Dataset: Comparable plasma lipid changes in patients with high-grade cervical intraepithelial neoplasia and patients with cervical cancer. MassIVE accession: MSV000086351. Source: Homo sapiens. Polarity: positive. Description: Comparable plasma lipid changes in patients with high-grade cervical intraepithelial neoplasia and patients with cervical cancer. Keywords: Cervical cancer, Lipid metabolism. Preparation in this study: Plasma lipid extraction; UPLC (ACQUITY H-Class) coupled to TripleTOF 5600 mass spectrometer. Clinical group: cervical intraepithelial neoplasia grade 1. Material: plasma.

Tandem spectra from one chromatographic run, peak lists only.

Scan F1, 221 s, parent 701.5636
# abundant [above 50% of base peak]
701.5554, 701.5666
# low abundance [below 15%]
392.8556, 657.3192, 660.2930, 660.3474, 661.0956, 663.4517, 670.7319, 671.0283, 684.3946, 684.5277

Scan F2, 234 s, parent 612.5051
# abundant [above 50% of base peak]
612.4982, 612.5052
# low abundance [below 15%]
525.3618, 595.4737

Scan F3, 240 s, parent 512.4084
# abundant [above 50% of base peak]
512.4044
# less abundant [15-50%]
495.3956
# low abundance [below 15%]
257.2540, 327.1952, 454.3480, 495.3673

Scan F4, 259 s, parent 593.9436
# abundant [above 50% of base peak]
593.9359, 593.9427, 593.9496
# less abundant [15-50%]
585.4168
# low abundance [below 15%]
133.0801, 133.0915, 585.4066

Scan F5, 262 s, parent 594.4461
# abundant [above 50% of base peak]
594.4464
# less abundant [15-50%]
577.4727, 585.9305
# low abundance [below 15%]
559.4910

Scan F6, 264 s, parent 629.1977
# abundant [above 50% of base peak]
629.1913, 629.2020
# less abundant [15-50%]
223.0613, 371.0984, 371.1038, 372.0979, 372.1034, 372.1088, 446.1064, 612.1620
# low abundance [below 15%]
224.0584, 356.0715

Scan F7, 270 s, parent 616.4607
# abundant [above 50% of base peak]
616.4547, 616.4617
# low abundance [below 15%]
89.0563, 599.4407, 608.4371, 614.5618

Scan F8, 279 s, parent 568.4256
# abundant [above 50% of base peak]
568.4191, 568.4258, 568.4326
# less abundant [15-50%]
551.4589
# low abundance [below 15%]
476.3641, 551.4356, 551.4522

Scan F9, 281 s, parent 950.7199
# abundant [above 50% of base peak]
950.7228
# low abundance [below 15%]
309.1866, 484.4218, 562.4421, 742.6970, 785.7710, 815.7519, 826.6676, 826.7651, 827.7039, 828.7488, 835.5186, 842.7794, 845.1107, 846.9230, 860.9691, 862.8357, 888.6284, 888.7548, 889.0118, 889.8545

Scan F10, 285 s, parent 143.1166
# abundant [above 50% of base peak]
143.1185
# less abundant [15-50%]
143.1135
# low abundance [below 15%]
83.0003, 84.0786, 84.0863, 101.0114, 101.1009, 101.1066, 101.1222, 102.0935

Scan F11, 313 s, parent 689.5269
# abundant [above 50% of base peak]
689.5238
# low abundance [below 15%]
221.1431, 338.8981

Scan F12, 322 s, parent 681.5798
# abundant [above 50% of base peak]
681.4850, 681.4998, 681.5441, 681.5551, 681.5662, 681.5735
# less abundant [15-50%]
681.4739, 681.5182, 681.5330, 681.5846, 681.9904, 682.0089
# low abundance [below 15%]
681.4629

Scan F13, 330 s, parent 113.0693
# abundant [above 50% of base peak]
113.0694
# less abundant [15-50%]
57.0343, 67.0557, 69.0369, 71.0483, 84.0825, 84.9606, 85.0010, 85.0401, 95.0239

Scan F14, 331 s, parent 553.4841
# abundant [above 50% of base peak]
553.4854, 553.4921
# less abundant [15-50%]
536.4435, 536.4598
# low abundance [below 15%]
117.0935

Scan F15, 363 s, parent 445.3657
# abundant [above 50% of base peak]
445.3635, 445.3694
# less abundant [15-50%]
59.0601, 59.0644, 59.0688, 341.0133, 417.3635, 429.0945

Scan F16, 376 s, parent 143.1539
# abundant [above 50% of base peak]
84.0773, 84.0812, 84.0838, 101.0115, 101.1053, 102.0894, 143.1559
# less abundant [15-50%]
83.0016

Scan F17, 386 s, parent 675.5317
# abundant [above 50% of base peak]
675.5275
# low abundance [below 15%]
184.0728, 185.0825, 186.0699, 329.3068, 505.9706, 507.8793, 529.0761, 569.8621, 569.9161, 572.8679, 588.7659, 592.4502, 613.4670, 613.7924

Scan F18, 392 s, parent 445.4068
# abundant [above 50% of base peak]
428.3755, 428.3814, 428.3872
# less abundant [15-50%]
59.0634, 185.1193, 186.1203, 428.3668, 445.4030, 445.4119

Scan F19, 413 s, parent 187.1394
# abundant [above 50% of base peak]
187.1391
# less abundant [15-50%]
83.0852, 86.0580, 87.0491, 88.0167, 88.0246, 88.0339, 88.0803, 104.9889, 105.0469, 121.0990, 127.0921, 127.9521, 128.1120, 134.1039, 142.0877, 145.0588, 145.0962, 155.1070, 169.9674

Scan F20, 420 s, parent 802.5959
# abundant [above 50% of base peak]
802.5886
# less abundant [15-50%]
784.5666, 784.5745, 784.6022, 802.6006

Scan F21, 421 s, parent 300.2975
# abundant [above 50% of base peak]
283.1674, 283.1769, 283.1864
# less abundant [15-50%]
300.2947
# low abundance [below 15%]
89.0602, 133.0830, 133.0944, 177.1122, 240.1238, 283.2697, 284.0406, 286.0038, 286.7832, 289.7843

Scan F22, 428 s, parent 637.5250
# abundant [above 50% of base peak]
637.4622, 637.4764, 637.4871, 637.5121, 637.5335
# less abundant [15-50%]
637.2838, 637.3088, 637.3266, 637.4979, 637.5406, 637.5764, 637.9653, 637.9724
# low abundance [below 15%]
637.4087

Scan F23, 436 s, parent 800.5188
# abundant [above 50% of base peak]
800.5179, 800.5259
# less abundant [15-50%]
523.4751
# low abundance [below 15%]
523.4525, 523.4816, 783.4761, 783.5038

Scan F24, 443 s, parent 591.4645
# abundant [above 50% of base peak]
591.4575
# less abundant [15-50%]
591.4678
# low abundance [below 15%]
59.0646, 59.0744, 60.0689, 485.8699, 494.4094, 497.8176, 531.1425, 531.8950, 533.3460, 533.3983, 547.9551, 573.3218, 573.4335, 573.4741

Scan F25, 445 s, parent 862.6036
# abundant [above 50% of base peak]
804.5373, 804.5493, 862.5923, 862.6048
# less abundant [15-50%]
804.5212, 804.5293, 804.5613, 804.5734, 804.5814, 804.5974

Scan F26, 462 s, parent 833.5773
# abundant [above 50% of base peak]
833.5764, 833.5845
# less abundant [15-50%]
780.5523
# low abundance [below 15%]
774.5599, 775.5747, 780.5405

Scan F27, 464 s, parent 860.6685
# abundant [above 50% of base peak]
860.6580, 860.6663, 860.6746
# less abundant [15-50%]
842.5905, 842.6069
# low abundance [below 15%]
536.5046

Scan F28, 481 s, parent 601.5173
# abundant [above 50% of base peak]
601.5146, 601.5215
# low abundance [below 15%]
59.0645

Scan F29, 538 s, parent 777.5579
# abundant [above 50% of base peak]
777.5524, 777.5682
# less abundant [15-50%]
706.5544
# low abundance [below 15%]
184.0675, 725.5601, 726.5423, 764.5781

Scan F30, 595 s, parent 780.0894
# abundant [above 50% of base peak]
753.6029, 780.0901
# less abundant [15-50%]
772.5867, 775.5782

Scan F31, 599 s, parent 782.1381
# abundant [above 50% of base peak]
184.0733

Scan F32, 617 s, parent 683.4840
# abundant [above 50% of base peak]
666.4507, 666.4581, 666.4690, 666.4800, 683.4825
# less abundant [15-50%]
666.4362, 666.4872, 683.4751
# low abundance [below 15%]
610.4016, 665.4517, 665.4882, 666.4216

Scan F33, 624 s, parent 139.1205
# abundant [above 50% of base peak]
139.1190, 139.1207, 139.1240
# less abundant [15-50%]
97.0760, 139.1173, 139.1223
# low abundance [below 15%]
56.0494, 56.0621, 80.0181, 93.0795, 95.0941, 96.0873, 97.0648, 97.0690, 97.0732, 97.0746, 97.0871, 98.0990, 98.9826, 109.0773, 110.0801, 110.0815, 122.0290, 122.0509, 123.0127

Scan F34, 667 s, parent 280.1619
# abundant [above 50% of base peak]
149.0187, 149.0239, 150.0294, 280.1594
# less abundant [15-50%]
206.0899
# low abundance [below 15%]
205.0851, 205.0912

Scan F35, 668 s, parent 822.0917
# abundant [above 50% of base peak]
810.5916, 811.5936, 811.6057, 822.0886, 822.0966
# less abundant [15-50%]
810.5997, 810.6118, 810.6278, 811.6137

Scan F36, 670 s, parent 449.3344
# abundant [above 50% of base peak]
449.3291, 449.3381
# less abundant [15-50%]
59.0605, 59.0648, 59.0692
# low abundance [below 15%]
58.8901, 89.1169, 167.0408, 249.1271, 296.1112, 298.1521, 306.9921, 309.2018, 323.0045, 345.0225

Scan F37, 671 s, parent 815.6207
# abundant [above 50% of base peak]
757.6182, 815.6141, 815.6222
# less abundant [15-50%]
757.5909, 757.6027, 757.6337

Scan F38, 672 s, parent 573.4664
# abundant [above 50% of base peak]
573.4647
# low abundance [below 15%]
59.0615, 59.0789, 102.1253, 341.3157, 469.1378, 488.6936, 528.4377, 529.3671, 555.4029, 556.3956, 556.4955, 564.9030

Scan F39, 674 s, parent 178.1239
# abundant [above 50% of base peak]
178.1220
# less abundant [15-50%]
178.1277
# low abundance [below 15%]
58.0646, 58.0689, 59.9344, 88.0171, 88.0263, 91.0504, 117.9759, 119.0449, 135.0828, 150.0221, 159.9608, 161.8049

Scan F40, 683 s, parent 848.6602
# abundant [above 50% of base peak]
790.6016, 790.6135, 848.6541, 848.6706
# less abundant [15-50%]
790.5817, 790.6294, 826.5693
